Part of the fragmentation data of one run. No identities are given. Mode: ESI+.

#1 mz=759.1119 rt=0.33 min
peak_mz,abundance
622.028,100
121.064,33
623.032,18
138.092,16
122.067,3
540.006,3
624.030,2

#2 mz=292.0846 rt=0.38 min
peak_mz,abundance
144.958,100
162.969,62
156.981,57
172.952,56
174.991,41
190.964,30
102.947,28
154.955,18
193.000,17
138.970,12
90.949,11
173.956,11
132.958,10
73.030,8
145.960,8
146.996,8
110.977,7
120.958,7
72.938,6
84.083,6
135.043,6
158.999,6
114.054,6
142.964,5
157.987,5

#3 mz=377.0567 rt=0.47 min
peak_mz,abundance
259.030,100
241.019,79
179.014,63
277.041,60
261.020,51
156.981,45
161.002,31
215.016,28
174.992,28
133.009,28
213.026,23
279.036,21
223.010,21
177.025,21
233.026,19
159.016,19
260.033,17
193.002,16
231.037,15
243.012,14
151.018,14
187.016,12
242.023,12
141.004,10
205.033,10
195.013,10
169.010,10
113.009,9

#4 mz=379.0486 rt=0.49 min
peak_mz,abundance
259.030,100
179.013,98
241.019,81
261.022,74
161.003,60
133.009,55
215.013,50
156.981,48
277.041,48
233.025,47
243.012,36
151.019,34
279.036,31
174.991,30
177.023,28
231.035,27
197.026,23
223.009,22
193.003,22
213.025,20
159.013,20
141.004,18
242.019,18
260.032,18
195.017,17
121.063,16
169.011,16
187.018,15

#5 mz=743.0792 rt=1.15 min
peak_mz,abundance
644.010,100
645.016,18
122.058,13
622.024,7
123.061,5

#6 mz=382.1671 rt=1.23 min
peak_mz,abundance
202.038,100
184.028,66
220.049,28
283.096,12
156.034,8
174.043,8
84.960,8
185.036,6
203.042,5
138.024,5
157.031,3
201.997,2

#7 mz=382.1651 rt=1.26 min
peak_mz,abundance
184.028,100
202.039,100
220.050,25
156.034,14
283.093,11
138.022,10
185.031,7
301.106,7
203.045,6
237.090,6
84.961,5
174.047,4
204.040,4
284.104,3

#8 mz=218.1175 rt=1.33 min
peak_mz,abundance
122.058,100
137.060,27
156.010,15
138.023,12
156.032,12
84.960,10
172.006,9
174.042,9
192.053,7
82.064,7
158.061,6
105.071,5
119.048,5
130.061,5
128.053,5
132.045,5
146.063,5

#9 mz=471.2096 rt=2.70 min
peak_mz,abundance
223.071,100
195.076,58
132.067,18
173.092,6
322.139,6
196.078,6
232.145,5
128.072,5
294.144,5
224.072,5
237.125,4
133.068,4
179.081,4
225.079,3
175.120,3
295.161,3
183.076,3
213.089,2
419.104,2
166.089,2

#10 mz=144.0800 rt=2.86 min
peak_mz,abundance
144.080,100
115.054,62
117.057,57
91.053,35
127.055,21
116.059,21
142.063,14
128.052,14
103.053,9
89.038,5

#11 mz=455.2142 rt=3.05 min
peak_mz,abundance
223.071,100
195.077,86
224.075,15
116.071,14
196.080,9
294.145,8
322.140,5
166.051,4
213.088,4
232.145,3
122.059,3
161.072,3
70.066,2
167.083,2
295.149,2
149.071,2

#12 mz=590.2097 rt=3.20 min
peak_mz,abundance
177.055,100
309.096,19
178.059,14
173.091,12
145.028,7
116.071,5
129.103,5
213.123,4
136.077,4
155.081,4
115.087,4
441.139,3
84.082,3
117.034,3
147.076,3
201.123,3
70.065,3
230.113,3
310.102,3
226.117,3
189.087,2
147.113,2
175.109,2
373.193,2
86.097,2
128.071,2
84.044,2
243.135,2

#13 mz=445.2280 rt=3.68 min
peak_mz,abundance
216.139,100
184.090,57
185.097,32
401.236,22
217.142,18
202.122,15
342.163,11
188.107,10
201.115,8
402.239,6
186.098,4
86.097,4
228.139,3
120.081,3
218.143,3
70.064,2
343.168,2
126.023,2
113.107,2

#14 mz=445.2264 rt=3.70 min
peak_mz,abundance
216.138,100
184.091,59
185.097,36
401.236,20
202.121,19
217.142,18
201.116,16
188.108,12
342.163,9
402.241,5
186.099,5
343.164,3
120.081,3
113.108,2

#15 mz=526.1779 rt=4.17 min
peak_mz,abundance
503.162,100
485.152,50
504.164,30
486.154,17
387.182,13
505.161,10
405.197,10
423.206,9
369.173,6
467.145,5
351.166,5
487.156,4
521.168,3
388.192,3
214.949,3
255.135,2
235.106,2
232.960,2
506.162,2
271.206,2
507.148,2
175.120,2
473.167,2
212.106,2
156.079,2
295.208,2
443.134,2

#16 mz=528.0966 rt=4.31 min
peak_mz,abundance
277.047,100
274.038,45
283.044,29
255.066,24
278.051,11
329.033,9
311.022,6
293.011,4
275.038,3
295.056,3
256.066,3
284.049,3
276.035,2

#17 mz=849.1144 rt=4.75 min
peak_mz,abundance
579.060,100
271.060,86
597.070,62
363.039,46
345.029,42
580.064,35
309.007,28
327.017,27
598.073,24
272.065,17
464.282,13
364.039,10
581.066,8
565.073,7
346.032,6
444.033,6
599.076,6
310.007,5
444.534,4
329.024,4
465.287,4
273.066,3
328.016,3
566.072,3

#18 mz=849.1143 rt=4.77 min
peak_mz,abundance
579.061,100
271.060,81
363.042,55
464.281,47
597.074,38
345.030,37
580.065,36
309.006,28
327.019,26
598.079,21
272.063,20
429.265,16
364.044,14
465.287,10
445.253,10
580.265,8
346.032,8
329.121,8
599.074,6
581.070,6
365.042,5
639.050,5

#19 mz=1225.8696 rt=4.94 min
peak_mz,abundance
373.274,100
355.263,83
374.278,24
356.268,23
391.284,18
817.580,9
392.289,5
818.589,5
799.570,5
375.284,3
357.269,3
337.251,3
781.555,2
800.566,2

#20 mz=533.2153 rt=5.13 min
peak_mz,abundance
142.939,100
413.265,27
417.246,10
414.269,9
436.257,8
431.285,7
144.931,7
445.162,7
159.120,7
465.262,6
531.329,6
355.265,5
463.235,5
482.248,5
145.104,5
435.174,5

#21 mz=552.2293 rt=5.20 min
peak_mz,abundance
413.235,100
493.192,84
395.226,78
511.203,56
431.247,33
414.241,30
396.232,25
512.206,22
494.195,22
411.220,22
495.188,13
432.253,13
549.343,10
393.208,9
412.223,9
397.235,8
509.187,8
491.176,7
429.232,6
357.278,6
513.208,5
527.198,5
147.116,5
201.163,5
133.103,5
319.155,4
510.189,4
550.320,4

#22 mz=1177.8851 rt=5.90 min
peak_mz,abundance
357.279,100
358.283,26
375.289,25
376.293,7
339.269,5
359.286,3

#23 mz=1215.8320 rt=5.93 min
peak_mz,abundance
823.540,100
824.543,52
825.546,14
826.550,3
805.528,3

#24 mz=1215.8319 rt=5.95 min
peak_mz,abundance
823.538,100
821.524,88
824.542,48
822.527,47
825.543,13
819.508,9
820.512,8
435.247,6
826.542,4
827.538,3

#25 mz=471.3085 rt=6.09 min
peak_mz,abundance
471.309,100
447.241,14
413.268,12
429.232,11
469.292,8
119.087,7
435.241,7
436.254,6
411.222,5
184.071,5
215.186,4

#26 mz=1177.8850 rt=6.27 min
peak_mz,abundance
357.279,100
358.283,26
375.290,19
785.592,17
786.596,10
339.269,6
376.293,5
359.285,3
767.582,3
787.599,3
393.300,2

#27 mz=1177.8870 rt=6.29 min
peak_mz,abundance
357.279,100
358.283,56
375.290,35
785.593,25
786.596,14
339.269,14
376.293,9
359.286,7
767.582,5
393.300,4
787.599,4
340.272,4
768.585,3
195.138,2

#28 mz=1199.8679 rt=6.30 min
peak_mz,abundance
415.283,100
416.286,26
807.574,17
433.293,12
808.578,9
417.290,4
434.296,3
809.581,3

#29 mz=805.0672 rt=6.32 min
peak_mz,abundance
415.282,100
357.279,22
416.286,20
413.266,18
433.293,13
358.283,6
414.270,5
608.419,3
608.921,3
434.296,2
417.288,2

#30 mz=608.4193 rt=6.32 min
peak_mz,abundance
357.279,100
431.248,34
449.258,33
358.283,32
467.269,14
432.249,9
450.261,9
447.241,8
429.232,8
413.237,8
339.268,5
247.169,5
359.284,4
215.180,4
195.139,4
161.132,3
275.200,3
261.185,3
395.228,3
403.769,3
243.211,3
135.116,3
414.242,3
403.266,3
149.134,3
321.258,3
221.154,3
430.233,3

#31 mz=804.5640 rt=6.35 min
peak_mz,abundance
413.267,100
415.282,80
414.270,26
357.279,17
416.286,13
433.292,11
358.284,5
355.264,3
356.268,2

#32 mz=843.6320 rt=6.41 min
peak_mz,abundance
397.310,100
415.319,63
398.313,31
416.323,24
357.277,12
399.322,10
358.274,5
413.293,4
417.325,3
473.338,3
379.296,3
215.179,3
216.184,2
197.135,2
161.133,2

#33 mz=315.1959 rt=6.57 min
peak_mz,abundance
187.111,100
315.198,20
213.126,17
171.081,15
199.113,14
188.116,10
145.066,9
227.140,8
157.066,8
95.084,7
209.132,6
131.087,5
107.085,5
147.078,5
117.071,5
159.116,4
129.071,4
226.139,4
157.100,3
171.116,3
120.996,3
270.194,3
238.147,3

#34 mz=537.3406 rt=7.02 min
peak_mz,abundance
537.341,100
537.262,5

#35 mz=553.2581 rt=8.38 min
peak_mz,abundance
553.254,100
550.630,78
551.633,45
419.176,13
80.949,6

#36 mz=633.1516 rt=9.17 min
peak_mz,abundance
633.152,100
357.072,10
355.072,6
223.063,5
356.068,4
299.061,3
73.048,3
287.008,3
224.062,3
301.060,3
286.018,3
300.066,3
225.063,3
197.078,3
123.041,3
149.044,3
631.371,3
295.153,2

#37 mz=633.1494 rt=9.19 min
peak_mz,abundance
633.150,100
225.062,7
357.067,7
287.010,6
355.069,5
224.067,4
299.062,3
431.084,3
285.006,3
268.995,3
123.040,3
363.178,3
301.056,3
361.035,2
73.048,2
223.070,2
227.041,2
334.168,2

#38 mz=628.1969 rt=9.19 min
peak_mz,abundance
355.072,100
223.064,29
285.009,26
225.044,24
625.389,19
299.062,18
356.071,18
281.050,17
266.996,12
357.065,12
359.027,11
287.003,11
123.043,11
429.085,9
267.119,8
373.090,8
626.391,7
341.024,7
371.100,7
297.080,7
193.086,7
225.113,6
171.011,6
197.076,6
360.029,6
221.114,6
625.044,6
73.046,6

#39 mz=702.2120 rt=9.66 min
peak_mz,abundance
355.070,100
223.064,53
299.064,51
356.069,37
341.023,27
359.028,24
371.099,22
285.013,20
357.070,18
281.049,18
300.064,17
184.889,16
360.030,16
342.019,15
266.999,14
429.089,12
445.119,9
373.078,9
225.039,9
149.042,8
278.168,8

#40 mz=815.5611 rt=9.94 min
peak_mz,abundance
815.562,100
447.290,5
413.232,4

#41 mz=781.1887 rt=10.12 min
peak_mz,abundance
781.189,100
355.070,8
357.064,6
356.070,4
359.028,4
373.097,4
358.069,3
301.061,3
431.078,2
287.005,2
281.052,2
285.009,2
167.057,2
124.088,2
123.042,2
279.115,2
429.090,2
341.016,2
299.065,2
268.006,2
779.535,2
237.113,2
73.046,2
227.040,2
495.261,2
343.022,2
209.081,1

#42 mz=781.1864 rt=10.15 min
peak_mz,abundance
781.187,100
299.060,7
355.068,7
779.506,5
357.069,4
431.095,4
281.052,4
356.067,4
373.098,4
372.107,4
223.095,4
253.103,4
342.011,4
293.143,3
300.062,3
341.016,3
225.060,3
285.007,3

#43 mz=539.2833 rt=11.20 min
peak_mz,abundance
537.337,100
537.258,26
282.279,16
237.111,15
207.099,11
177.090,8
123.038,8
311.149,8
195.103,7
323.146,7
191.070,7
325.172,7
277.138,7
179.104,6
205.038,6
537.624,6
158.967,5
261.147,5
271.112,5

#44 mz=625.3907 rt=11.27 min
peak_mz,abundance
622.028,100
623.031,30
625.397,24
540.004,11
123.040,7
477.989,5
393.970,4
623.388,4
558.021,4
475.991,4
455.993,4
209.079,3
235.131,3
223.094,3
251.123,3
413.984,3
337.125,3
226.950,3
197.080,3
158.966,3
137.061,2
179.067,2
253.099,2
349.961,2
295.147,2
254.987,2
289.945,2
478.989,2

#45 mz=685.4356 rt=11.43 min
peak_mz,abundance
685.436,100
685.279,1

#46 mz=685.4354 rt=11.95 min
peak_mz,abundance
685.436,100
158.964,13
226.948,10
90.976,8
162.999,8
175.035,7
239.090,6
216.926,5
123.040,5
683.610,5
218.917,4
383.166,4
683.385,4
683.514,4
209.080,4
243.941,4
683.437,3
237.106,3
211.090,3
135.003,3

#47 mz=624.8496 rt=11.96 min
peak_mz,abundance
622.029,100
623.035,16
540.005,13
226.950,12
158.965,7
455.986,5
216.925,5
477.982,5
621.422,5
90.976,4
393.966,4
181.085,4
558.006,4
123.042,3
541.025,3
162.995,3
237.117,3
623.290,3
223.099,2
217.084,2
424.237,2

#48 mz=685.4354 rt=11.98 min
peak_mz,abundance
685.435,100
216.920,17
158.963,14
226.951,13
218.919,12
123.043,10
683.435,7
237.108,6
90.977,6
279.119,5
175.035,4
206.897,4
342.876,4
189.049,4
80.950,4
193.084,4
683.353,4

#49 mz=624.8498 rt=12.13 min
peak_mz,abundance
622.029,100
226.952,17
623.033,17
216.924,11
158.964,9
540.005,9
218.921,5
477.988,4
558.020,3
80.948,3
90.976,3
352.899,3
331.954,2
475.998,2
393.971,2
455.991,2

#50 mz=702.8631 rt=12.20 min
peak_mz,abundance
226.952,100
158.964,19
362.928,17
90.977,9
280.897,5
294.938,5
430.914,4
227.954,3

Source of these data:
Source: Acinonyx jubatus
Acquired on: maXis
Preparation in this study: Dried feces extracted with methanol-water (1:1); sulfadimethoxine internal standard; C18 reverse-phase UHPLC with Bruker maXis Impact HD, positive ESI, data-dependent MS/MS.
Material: feces
Treatment: original diet (Special Beef)
Health: healthy
Method: C18 positive ESI maXis
Title: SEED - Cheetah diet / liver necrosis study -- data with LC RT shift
